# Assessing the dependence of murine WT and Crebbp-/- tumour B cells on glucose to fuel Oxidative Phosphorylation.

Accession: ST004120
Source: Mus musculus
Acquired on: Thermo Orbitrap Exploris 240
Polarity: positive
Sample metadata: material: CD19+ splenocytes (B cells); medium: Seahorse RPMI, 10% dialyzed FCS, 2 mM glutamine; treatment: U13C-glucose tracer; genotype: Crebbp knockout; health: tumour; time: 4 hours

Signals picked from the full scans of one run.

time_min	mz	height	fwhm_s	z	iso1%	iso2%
4.37	300.144	5.3e4	90	-	-	-
4.39	339.170	1.0e5	9	-	-	-
4.40	188.092	6.0e4	21	-	-	-
4.42	162.076	9.4e5	12	-	-	-
4.42	164.143	6.7e5	15	-	-	-
4.42	221.115	2.4e5	9	1	22	-
4.42	218.105	7.4e4	13	-	-	-
4.44	258.206	7.3e4	42	-	-	-
4.44	461.139	7.0e4	30	-	-	-
4.45	215.094	1.9e5	15	-	-	-
4.45	204.082	1.1e5	21	-	-	-
4.45	328.202	7.5e4	44	-	-	-
4.45	300.253	5.4e4	16	-	-	-
4.47	151.123	1.0e5	90	-	-	-
4.47	204.165	9.4e4	16	-	-	-
4.47	188.128	6.5e4	34	-	-	-
4.47	185.154	6.3e4	47	-	-	-
4.47	452.395	6.1e4	157	-	-	-
4.47	342.202	6.0e4	73	-	-	-
4.47	163.079	5.7e4	8	-	-	-
4.47	759.573	5.4e4	44	-	-	-
4.48	206.130	7.4e5	16	1	11	-
4.48	205.120	2.9e5	8	-	-	-
4.48	204.113	1.7e5	15	-	-	-
4.48	204.135	1.0e5	9	-	-	-
4.48	179.005	9.5e4	10	-	-	-
4.48	203.085	5.9e4	63	-	-	-
4.48	207.065	5.6e4	25	-	-	-
4.50	147.092	9.5e5	17	-	-	-
4.50	405.199	2.6e5	82	-	-	-
4.50	204.131	2.6e5	15	-	-	-
4.50	198.128	6.4e4	48	-	-	-
4.50	496.421	5.4e4	35	-	-	-
4.51	327.008	1.1e5	111	-	-	-
4.51	145.050	8.2e4	15	-	-	-
4.53	92.071	5.9e4	50	-	-	-
4.53	295.227	5.6e4	60	-	-	-
4.54	150.128	5.5e5	7	-	-	-
4.54	171.149	3.1e5	30	-	-	-
4.54	85.029	1.2e5	14	-	-	-
4.54	212.033	6.2e4	23	-	-	-
4.54	468.390	5.7e4	15	-	-	-
4.54	211.133	5.6e4	98	-	-	-
4.56	267.195	5.6e4	72	-	-	-
4.58	98.071	4.4e5	4	-	-	-
4.58	101.071	3.8e5	4	-	-	-
4.58	124.087	1.4e5	7	-	-	-
4.58	97.076	1.0e5	7	-	-	-
4.58	204.084	8.4e4	14	-	-	-
4.58	142.097	6.3e4	10	-	-	-
4.59	147.092	1.0e6	14	-	-	-
4.59	167.118	5.4e4	29	-	-	-
4.61	164.143	6.7e5	29	-	-	-
4.61	212.089	3.5e5	18	-	-	-
4.61	289.139	7.6e4	26	-	-	-
4.61	207.133	6.0e4	8	-	-	-
4.61	267.232	5.3e4	21	-	-	-
4.62	189.087	1.7e5	16	-	-	-
4.62	118.068	1.2e5	9	-	-	-
4.62	250.209	7.0e4	21	-	-	-
4.64	242.223	6.7e4	74	-	-	-
4.64	175.133	5.6e4	9	-	-	-
4.65	122.096	6.4e5	37	-	-	-
4.65	645.127	8.4e4	40	-	-	-
4.67	119.083	2.6e5	12	-	-	-
4.67	371.218	6.6e4	40	-	-	-
4.67	373.211	5.8e4	13	-	-	-
4.68	514.312	4.8e5	16	1	29	-
4.68	235.165	1.7e5	9	-	-	-
4.68	212.143	9.9e4	7	-	-	-
4.68	212.080	7.8e4	21	-	-	-
4.68	238.092	6.5e4	143	-	-	-
4.68	759.222	6.1e4	24	-	-	-
4.68	251.185	5.7e4	84	-	-	-
4.68	512.416	5.3e4	82	-	-	-
4.70	118.084	5.9e5	10	-	-	-
4.70	118.090	3.1e5	14	-	-	-
4.70	370.234	2.2e5	44	-	-	-
4.70	368.194	1.3e5	10	-	-	-
4.70	343.173	1.0e5	13	-	-	-
4.70	118.104	9.6e4	19	-	-	-
4.70	164.092	9.4e4	19	-	-	-
4.70	118.093	7.4e4	11	-	-	-
4.70	526.431	7.1e4	48	-	-	-
4.70	237.099	5.4e4	11	-	-	-
4.72	118.089	5.7e5	10	-	-	-
4.72	343.190	5.3e5	17	1	16	-
4.72	262.091	1.9e5	10	-	-	-
4.72	118.103	8.0e4	17	-	-	-
4.72	133.099	6.5e4	14	-	-	-
4.73	212.103	3.8e5	6	-	-	-
4.73	257.136	7.4e4	9	-	-	-
4.73	444.271	5.9e4	40	-	-	-
4.75	371.204	3.0e5	11	1	23	-
4.75	240.109	1.6e5	13	-	-	-
4.75	370.201	7.1e4	9	-	-	-
4.75	366.187	6.6e4	8	-	-	-
4.75	210.079	6.2e4	19	-	-	-
4.76	150.058	9.0e5	5	-	-	-
4.76	103.050	2.3e5	14	-	-	-
4.76	213.101	1.7e5	44	-	-	-
4.76	212.053	7.0e4	22	-	-	-
4.76	174.112	6.9e4	38	-	-	-
4.76	134.106	6.2e4	16	-	-	-
4.78	195.123	8.0e4	70	-	-	-
4.78	259.081	6.2e4	14	-	-	-
4.78	363.192	5.8e4	177	-	-	-
4.79	137.046	6.0e4	11	-	-	-
4.79	784.585	5.3e4	9	-	-	-
4.81	267.232	5.6e4	73	-	-	-
4.82	147.092	9.5e5	37	-	-	-
4.82	212.090	4.0e5	12	-	-	-
4.86	215.094	1.7e5	11	-	-	-
4.87	186.222	9.4e4	47	-	-	-
4.87	394.046	9.0e4	20	-	-	-
4.87	243.134	6.0e4	117	-	-	-
4.92	133.032	4.5e5	13	-	-	-
4.92	361.146	3.8e5	13	1	14	9
4.92	104.053	2.6e5	12	-	-	-
4.92	251.091	6.0e4	94	-	-	-
4.93	212.099	9.9e5	4	-	-	-
4.93	532.269	1.1e5	13	1	32	-
4.93	218.139	6.5e4	20	-	-	-
4.96	194.085	1.0e6	6	-	-	-
4.96	194.118	8.6e5	32	-	-	-
4.96	250.156	5.4e4	13	-	-	-
4.98	166.053	8.5e4	7	-	-	-
4.98	92.071	6.3e4	79	-	-	-
5.00	212.088	4.1e5	19	-	-	-
5.00	248.141	6.6e4	12	-	-	-
5.03	215.094	2.1e5	13	-	-	-
5.04	214.107	5.6e4	28	-	-	-
5.04	527.157	5.5e4	66	-	-	-
5.09	176.128	1.7e5	13	-	-	-
5.14	150.128	4.2e5	138	-	-	-
5.14	261.121	5.6e4	50	-	-	-
5.15	139.050	1.7e5	23	-	-	-
5.17	192.159	5.6e4	180	-	-	-
5.18	98.071	4.6e5	4	-	-	-
5.18	85.076	3.7e5	5	-	-	-
5.18	103.087	3.1e5	4	-	-	-
5.18	124.087	1.3e5	5	-	-	-
5.20	138.055	2.0e5	15	-	-	-
5.21	194.085	1.1e6	5	-	-	-
5.21	416.185	6.8e5	13	1	19	-
5.21	159.092	9.7e4	15	-	-	-
5.29	316.162	1.3e5	51	-	-	-
5.31	125.071	5.6e4	40	-	-	-
5.32	212.088	5.4e5	7	-	-	-
5.32	212.109	8.1e4	7	-	-	-
5.34	382.201	6.7e5	66	-	-	-
5.34	123.055	1.8e5	63	-	-	-
5.35	85.076	3.3e5	6	-	-	-
5.35	103.087	3.0e5	4	-	-	-
5.35	166.086	2.9e5	13	1	12	-
5.35	98.071	2.4e5	4	-	-	-
5.38	164.143	5.8e5	22	-	-	-
5.38	122.097	5.0e5	22	-	-	-
5.38	212.103	4.8e5	6	-	-	-
5.38	176.092	7.6e4	58	-	-	-
5.38	110.060	5.5e4	58	-	-	-
5.40	136.112	3.0e5	157	-	-	-
5.40	460.198	1.2e5	12	-	-	-
5.40	405.190	7.6e4	60	-	-	-
5.40	229.199	7.3e4	94	-	-	-
5.40	275.160	6.1e4	13	-	-	-
5.42	112.051	2.8e5	12	-	-	-
5.42	445.667	1.3e5	55	-	-	-
5.42	249.110	1.2e5	12	-	-	-
5.43	455.181	8.5e5	11	1	17	5
5.43	244.093	8.1e5	10	1	12	-
5.43	186.124	7.7e5	53	-	-	-
5.43	266.075	7.2e4	10	-	-	-
5.46	147.092	7.4e5	81	-	-	-
5.46	383.205	1.3e5	50	-	-	-
5.46	385.197	1.1e5	64	-	-	-
5.49	261.144	1.0e5	16	-	-	-
5.49	229.118	7.7e4	76	-	-	-
5.51	197.053	6.5e4	10	-	-	-
5.54	315.159	9.9e5	67	-	-	-
5.54	175.071	9.4e4	15	-	-	-
5.54	309.181	7.2e4	15	-	-	-
5.54	467.147	6.7e4	30	-	-	-
5.54	216.066	6.2e4	98	-	-	-
5.56	120.066	1.2e5	53	-	-	-
5.56	188.128	5.8e4	55	-	-	-
5.57	212.089	5.0e5	35	-	-	-
5.57	105.074	2.2e5	72	-	-	-
5.57	461.139	9.9e4	67	-	-	-
5.57	634.271	8.9e4	58	-	-	-
5.57	425.188	8.4e4	100	-	-	-
5.59	175.123	9.0e5	5	-	-	-
5.59	425.179	3.1e5	199	1	20	-
5.59	249.123	7.4e4	53	-	-	-
5.62	103.087	2.9e5	4	-	-	-
5.62	85.076	2.5e5	4	-	-	-
5.63	256.059	6.7e4	62	-	-	-
5.65	152.057	6.4e4	10	-	-	-
5.66	164.143	5.3e5	37	-	-	-
5.66	188.092	7.5e4	36	-	-	-
5.66	166.107	6.4e4	15	-	-	-
5.66	252.049	5.3e4	22	-	-	-
5.68	194.118	1.1e6	52	-	-	-
5.68	329.174	9.1e4	11	-	-	-
5.68	317.154	6.5e4	54	-	-	-
5.70	171.149	3.3e5	424	-	-	-
5.70	103.050	2.2e5	10	-	-	-
5.70	212.138	1.3e5	21	-	-	-
5.70	340.619	8.2e4	25	-	-	-
5.70	286.105	7.5e4	9	-	-	-
5.70	183.138	5.6e4	24	-	-	-
5.70	472.176	5.3e4	8	-	-	-
5.71	116.071	8.5e5	4	-	-	-
5.71	473.179	2.7e5	9	1	32	16
5.71	362.228	1.5e5	8	-	-	-
5.71	363.232	6.1e4	6	-	-	-
5.71	278.065	6.1e4	11	-	-	-
5.71	357.188	5.6e4	6	-	-	-
5.73	212.088	8.1e5	14	-	-	-
5.73	365.239	3.9e5	10	1	25	14
5.73	262.091	3.6e5	11	1	20	-
5.73	240.109	1.5e5	16	-	-	-
5.73	505.222	1.4e5	20	-	-	-
5.73	259.081	1.3e5	9	-	-	-
5.73	470.169	1.1e5	8	-	-	-
5.73	500.297	8.8e4	11	-	-	-
5.73	119.070	6.3e4	113	-	-	-
5.73	364.235	6.0e4	10	-	-	-
5.73	277.199	5.8e4	56	-	-	-
5.74	72.081	4.6e5	10	-	-	-
5.74	353.207	1.3e5	267	-	-	-
5.74	196.080	1.3e5	17	-	-	-
5.74	381.188	8.1e4	16	-	-	-
5.74	684.267	6.8e4	5	-	-	-
5.76	212.101	6.6e5	26	-	-	-
5.76	204.123	5.0e5	4	-	-	-
5.76	166.072	3.0e5	8	-	-	-
5.76	127.134	1.9e5	11	-	-	-
5.76	422.185	1.4e5	23	-	-	-
5.76	438.179	1.0e5	15	-	-	-
5.76	147.047	9.8e4	9	-	-	-
5.76	281.150	8.1e4	8	-	-	-
5.76	341.174	6.9e4	13	-	-	-
5.76	524.216	6.5e4	11	-	-	-
5.76	299.258	5.3e4	49	-	-	-
5.77	250.051	5.0e5	117	-	-	-
5.77	280.121	4.0e5	13	1	14	-
5.77	79.125	2.4e5	8	-	-	-
5.77	130.086	2.0e5	11	-	-	-
5.77	96.064	1.5e5	77	-	-	-
5.77	210.112	1.4e5	21	-	-	-
5.77	196.097	1.3e5	15	-	-	-
5.77	164.074	1.3e5	13	-	-	-
5.77	340.123	1.2e5	14	-	-	-
5.77	438.305	9.8e4	10	-	-	-
5.77	212.052	8.6e4	104	-	-	-
5.77	167.163	7.9e4	11	-	-	-
5.77	264.098	6.2e4	9	-	-	-
5.77	254.106	5.6e4	7	-	-	-
5.79	508.347	9.9e5	11	1	28	-
5.79	190.107	3.9e5	96	1	11	-
5.79	81.134	3.8e5	11	-	-	-
5.79	380.174	1.8e5	15	-	-	-
5.79	447.161	1.5e5	71	-	-	-
5.79	212.137	1.3e5	10	-	-	-
5.79	615.262	1.2e5	12	-	-	-
5.79	204.114	1.1e5	12	-	-	-
5.79	396.169	1.1e5	11	-	-	-
5.79	198.124	8.7e4	61	-	-	-
5.79	173.092	8.4e4	17	-	-	-
5.79	170.100	6.3e4	16	-	-	-
5.79	548.313	6.0e4	9	-	-	-
5.79	84.045	5.7e4	35	-	-	-
5.80	337.224	1.0e6	14	1	15	-
5.80	235.080	3.1e5	138	-	-	-
5.80	364.268	2.4e5	11	1	17	-
5.80	236.073	1.9e5	99	-	-	-
5.80	214.102	1.8e5	20	-	-	-
5.80	336.148	1.4e5	15	-	-	-
5.80	394.189	1.3e5	17	-	-	-
5.80	212.078	1.3e5	10	-	-	-
5.80	212.112	1.2e5	7	-	-	-
5.80	365.252	1.1e5	14	-	-	-
5.80	315.301	1.1e5	85	-	-	-
5.80	375.162	1.0e5	11	-	-	-
5.80	212.115	8.6e4	9	-	-	-
5.80	478.337	7.8e4	7	-	-	-
5.80	253.180	7.6e4	18	-	-	-
5.80	516.414	6.8e4	9	-	-	-
5.80	146.980	6.5e4	42	-	-	-
5.80	212.067	6.1e4	11	-	-	-
5.80	172.097	5.7e4	22	-	-	-
5.80	513.326	5.4e4	9	-	-	-
5.80	391.189	5.3e4	14	-	-	-
5.82	98.071	8.4e5	5	-	-	-
5.82	176.128	4.1e5	11	-	-	-
5.82	101.071	3.8e5	5	-	-	-
5.82	126.140	3.8e5	10	-	-	-
5.82	126.134	3.5e5	10	-	-	-
5.82	578.274	3.4e5	74	1	26	-
5.82	128.082	2.6e5	52	-	-	-
5.82	126.103	2.4e5	15	-	-	-
5.82	124.087	2.2e5	7	-	-	-
5.82	421.201	1.1e5	13	-	-	-
5.82	87.055	1.0e5	7	-	-	-
5.82	439.211	7.8e4	26	-	-	-
5.82	290.072	7.1e4	25	-	-	-
5.82	384.214	6.2e4	29	-	-	-
5.84	204.123	6.8e5	4	-	-	-
5.84	276.196	2.7e5	202	-	-	-
5.84	405.173	1.2e5	51	-	-	-
5.84	506.205	1.1e5	19	-	-	-
5.84	169.097	8.5e4	14	-	-	-
5.84	294.134	7.7e4	33	-	-	-
5.84	410.184	6.7e4	18	-	-	-
5.84	300.144	6.0e4	9	-	-	-
5.84	529.336	5.8e4	10	-	-	-
5.85	122.097	5.0e5	44	-	-	-
5.85	536.141	8.8e4	18	-	-	-
5.85	326.160	7.0e4	62	-	-	-
5.87	401.195	1.0e5	10	-	-	-
5.87	616.288	5.6e4	7	-	-	-
5.90	657.256	1.1e5	63	-	-	-
5.91	194.102	7.0e4	53	-	-	-
5.91	143.082	5.8e4	27	-	-	-
5.93	186.124	7.6e5	6	-	-	-
5.93	149.023	5.7e4	77	-	-	-
5.94	551.210	8.8e4	23	-	-	-
5.94	192.123	6.1e4	9	-	-	-
5.96	119.081	2.5e5	5	-	-	-
5.96	195.122	7.2e4	7	-	-	-
5.97	627.116	1.4e5	49	-	-	-
5.97	158.081	5.5e4	14	-	-	-
5.97	146.980	5.3e4	15	-	-	-
5.99	113.090	2.0e5	150	-	-	-
5.99	125.107	6.5e4	9	-	-	-
6.01	430.597	1.0e5	17	-	-	-
6.01	120.084	8.7e4	7	-	-	-
6.01	113.084	5.5e4	34	-	-	-
6.02	212.138	9.0e4	31	-	-	-
6.02	343.187	6.1e4	8	-	-	-
6.02	330.157	5.8e4	34	-	-	-
6.04	371.123	1.9e5	10	-	-	-
6.04	442.157	6.7e4	23	-	-	-
6.04	154.044	6.1e4	9	-	-	-
6.05	186.124	9.2e5	10	-	-	-
6.05	119.081	7.9e5	7	-	-	-
6.05	117.068	7.1e5	7	1	9	-
6.05	498.281	6.8e5	15	-	-	-
6.05	309.148	2.7e5	17	1	22	-
6.05	506.348	1.1e5	7	-	-	-
6.05	160.035	7.7e4	9	-	-	-
6.05	395.185	7.4e4	11	-	-	-
6.05	560.228	7.4e4	9	-	-	-
6.05	451.244	7.0e4	13	-	-	-
6.05	343.259	6.9e4	10	-	-	-
6.05	336.613	5.7e4	10	-	-	-
6.05	386.181	5.3e4	11	-	-	-
6.07	231.134	6.5e5	15	1	15	-
6.07	446.169	2.3e5	84	-	-	-
6.07	120.084	1.6e5	7	-	-	-
6.07	416.028	1.5e5	13	-	-	-
6.07	226.993	1.2e5	33	-	-	-
6.07	405.136	1.0e5	10	-	-	-
6.07	509.110	8.5e4	10	-	-	-
6.07	408.144	7.4e4	10	-	-	-
6.07	174.112	5.8e4	23	-	-	-
6.08	339.621	4.6e5	70	-	-	-
6.08	354.202	1.4e5	17	-	-	-
6.08	434.039	1.2e5	10	-	-	-
6.08	867.341	8.4e4	17	-	-	-
6.10	117.068	6.4e5	6	1	10	-
6.10	499.285	2.0e5	13	-	-	-
6.10	550.709	2.0e5	6	-	-	-
6.10	355.186	1.3e5	15	-	-	-
6.10	138.053	9.7e4	7	-	-	-
6.10	286.176	9.0e4	12	-	-	-
6.10	136.087	8.7e4	74	-	-	-
6.10	338.144	6.7e4	7	-	-	-
6.10	428.239	6.5e4	15	-	-	-
6.10	628.117	6.0e4	24	-	-	-
6.10	175.133	6.0e4	6	-	-	-
6.11	329.154	4.2e5	20	-	-	-
6.11	282.120	3.7e5	12	1	18	-
6.11	157.097	1.4e5	16	-	-	-
6.11	447.691	8.0e4	24	-	-	-
6.11	214.127	7.4e4	41	-	-	-
6.11	605.134	6.4e4	40	-	-	-
6.13	160.097	3.1e5	22	-	-	-
6.13	182.084	9.1e4	16	-	-	-
6.13	130.159	8.0e4	25	-	-	-
6.15	160.133	5.3e5	7	-	-	-
6.15	116.076	1.9e5	16	-	-	-
6.15	194.048	1.5e5	16	-	-	-
6.16	198.124	8.0e4	25	-	-	-
6.16	407.099	7.3e4	5	-	-	-
6.16	172.097	5.8e4	71	-	-	-
6.18	116.089	1.2e5	6	-	-	-
6.18	475.143	6.4e4	11	-	-	-
6.19	175.123	7.8e5	60	-	-	-
